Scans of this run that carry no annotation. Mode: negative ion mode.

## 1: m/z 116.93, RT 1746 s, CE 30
116.93 100
99.93 29
64.45 4
78.51 4
110.01 3
70.22 3
51.16 3

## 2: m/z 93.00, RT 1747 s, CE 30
93.00 100
93.01 28
65.01 19
84.09 12

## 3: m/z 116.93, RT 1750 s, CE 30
116.93 100
99.93 24
116.99 6
66.63 4
111.63 3
52.86 3

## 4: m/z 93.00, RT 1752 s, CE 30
93.00 100
93.01 15
65.01 12
92.93 12
59.21 11
65.38 10
78.20 10
70.35 9
90.94 9
73.38 9

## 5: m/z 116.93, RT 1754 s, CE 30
116.93 100
99.93 23
116.99 5
96.99 4
106.27 4
68.17 3
61.83 3

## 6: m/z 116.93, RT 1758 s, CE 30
116.93 100
99.93 24
73.03 4
86.42 4
88.73 4

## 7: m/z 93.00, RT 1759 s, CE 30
93.00 100
93.01 22
65.01 13
92.93 13
50.37 9
60.22 9

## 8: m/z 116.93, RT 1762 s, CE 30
116.93 100
99.93 20
95.72 3
76.03 3
54.49 3
91.39 3
84.71 3
60.28 3

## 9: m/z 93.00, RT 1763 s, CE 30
93.00 100
93.01 17
65.01 13
64.67 10

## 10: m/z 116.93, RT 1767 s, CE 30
116.93 100
99.93 28
66.96 3
62.36 3

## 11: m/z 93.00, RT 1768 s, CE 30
93.00 100
93.01 33
62.89 12
59.28 11

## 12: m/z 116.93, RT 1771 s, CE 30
116.93 100
99.93 25
117.00 6
57.69 4
60.94 3
68.43 3

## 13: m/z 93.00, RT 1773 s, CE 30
93.00 100
93.01 21
65.01 14
66.08 12
54.63 11

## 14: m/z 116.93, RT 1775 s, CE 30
116.93 100
99.93 23
69.63 4
73.03 4
55.98 3

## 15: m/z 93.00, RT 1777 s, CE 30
93.00 100
93.01 19
65.01 15
80.72 14
54.54 13
73.54 12

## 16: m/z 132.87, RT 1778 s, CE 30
132.87 100
64.39 5
64.54 5
53.87 5

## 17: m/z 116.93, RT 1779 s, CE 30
116.93 100
99.93 23
116.99 6
63.91 4
106.38 4

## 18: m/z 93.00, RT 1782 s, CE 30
93.00 100
93.01 19
57.36 10
53.32 9
57.98 9
56.28 9

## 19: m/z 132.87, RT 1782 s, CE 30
132.87 100
66.30 6
50.22 6
56.21 5
50.93 5
50.60 5
121.95 5
125.09 5
84.34 5
125.72 5

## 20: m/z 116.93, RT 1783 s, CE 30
116.93 100
99.93 25
116.99 7
54.40 4
104.61 4
60.83 3

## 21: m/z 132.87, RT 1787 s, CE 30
132.87 100
91.83 6
62.62 6
84.14 6
63.96 5
75.76 5
82.83 5

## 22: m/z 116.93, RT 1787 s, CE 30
116.93 100
99.93 24
116.99 6

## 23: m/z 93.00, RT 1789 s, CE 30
93.00 100
93.01 16
92.93 14
65.01 12
53.68 9
55.61 9
56.22 8
55.40 8

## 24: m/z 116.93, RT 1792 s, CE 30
116.93 100
99.93 24
116.99 5
53.04 4
51.10 4
58.04 4
100.71 4
67.63 4
71.97 4

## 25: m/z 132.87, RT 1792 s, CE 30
132.87 100
88.07 7
83.25 6
67.32 5

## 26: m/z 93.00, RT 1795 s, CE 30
93.00 100
65.01 19
93.01 17
66.65 12
62.53 12
79.78 11
76.98 11
74.73 11
53.67 11
76.50 10

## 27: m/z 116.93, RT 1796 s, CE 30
116.93 100
99.93 25
106.00 5
53.01 4
89.85 4
57.29 4
62.22 4
99.54 4

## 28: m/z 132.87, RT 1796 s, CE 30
132.87 100
79.78 6
94.21 5
119.06 5
128.94 5
55.61 5
90.38 5
71.37 4
55.68 4

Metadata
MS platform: Thermo Q Exactive HF hybrid Orbitrap
Run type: pooled QC
Run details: chromatography: HILIC; XBridge BEH Amide (100 x 2.1mm,2.5um); material: HEK cells
Study: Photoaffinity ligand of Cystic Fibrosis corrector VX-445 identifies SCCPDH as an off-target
